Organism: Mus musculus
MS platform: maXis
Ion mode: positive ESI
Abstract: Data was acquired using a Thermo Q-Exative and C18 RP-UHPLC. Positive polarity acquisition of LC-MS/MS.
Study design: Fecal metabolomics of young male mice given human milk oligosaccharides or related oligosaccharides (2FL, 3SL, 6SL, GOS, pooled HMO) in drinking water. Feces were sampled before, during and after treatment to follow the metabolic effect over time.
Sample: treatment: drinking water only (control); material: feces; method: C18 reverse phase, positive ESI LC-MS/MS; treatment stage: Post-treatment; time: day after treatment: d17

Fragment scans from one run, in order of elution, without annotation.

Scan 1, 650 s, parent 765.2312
115.0818 3
186.1370 3
410.2938 3
424.3017 3
439.2985 2
668.1556 3
716.1919 8
716.5301 16
716.8660 14
717.2023 4
717.5386 3
718.2151 2
745.5513 3
765.2325 100

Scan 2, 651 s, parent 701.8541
117.0993 1
175.1445 1
371.2614 1
389.2764 2
409.2917 2
433.3024 1
438.3139 2
447.3223 2
460.3350 1
489.3453 2
489.8540 1
621.4598 1
679.4995 2
701.8560 100

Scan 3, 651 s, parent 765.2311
89.0667 3
158.1034 2
417.2884 2
438.8157 2
511.8656 2
701.5101 4
716.1964 6
716.5292 10
716.8618 10
717.1918 7
717.5347 4
721.8793 2
745.8906 2
765.2321 100

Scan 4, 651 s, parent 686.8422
115.0825 4
175.1421 3
233.1851 3
331.2247 3
380.2698 4
389.2741 3
438.3160 3
438.8142 4
496.3597 5
525.3755 3
667.4953 10
667.8280 10
668.1624 6
686.8429 100

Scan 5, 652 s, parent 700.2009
117.0999 62
375.2606 55
402.2845 68
409.2909 63
431.3019 83
447.3209 67
460.3222 65
467.3337 100
491.3463 88
563.4109 54
679.4938 56
697.0049 80
697.2488 78
697.5088 61

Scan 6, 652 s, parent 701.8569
344.2405 1
373.2639 1
389.2729 1
409.2947 2
431.3065 1
438.3177 1
438.8188 1
460.3266 2
489.3518 1
491.3533 1
496.3601 1
505.3695 1
518.3713 1
701.8579 100

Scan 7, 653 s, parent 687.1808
371.2617 2
389.2756 4
447.3222 6
467.3368 3
496.3619 4
505.3708 3
525.3875 2
563.4145 3
621.4559 2
667.4953 6
667.8279 10
668.1601 5
685.5013 3
687.1799 100

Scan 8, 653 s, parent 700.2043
373.2599 60
402.2823 73
409.2937 62
431.3074 67
433.3054 62
438.3166 70
447.3235 70
460.3305 62
489.3561 69
547.3958 56
679.5107 71
696.7486 57
697.0003 100
697.2545 58

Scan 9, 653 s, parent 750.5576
117.0980 4
475.3324 3
491.3519 3
569.4071 3
667.4975 3
701.5188 8
701.8569 14
702.1887 18
702.5208 8
702.8630 5
703.2112 3
707.9923 3
746.8965 3
750.5564 100

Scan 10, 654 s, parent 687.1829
389.2762 2
409.2958 2
438.3188 3
447.3211 2
467.3387 2
467.8399 2
505.3671 2
563.4124 2
621.4591 2
667.4941 3
667.8345 2
679.5100 2
685.4937 2
687.1829 100

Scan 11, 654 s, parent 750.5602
373.2636 2
409.2914 2
424.2939 3
446.3108 3
453.3260 2
547.3940 3
687.1874 2
701.5246 6
701.8596 12
702.1905 13
702.5263 5
702.8708 4
737.5468 2
750.5611 100

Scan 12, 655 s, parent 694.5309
117.0993 53
179.1285 35
373.2664 51
380.2691 49
380.7763 48
402.2816 100
409.2907 51
438.3184 49
447.3215 39
467.3389 48
489.8578 44
496.3640 58
518.3707 43
576.4249 39
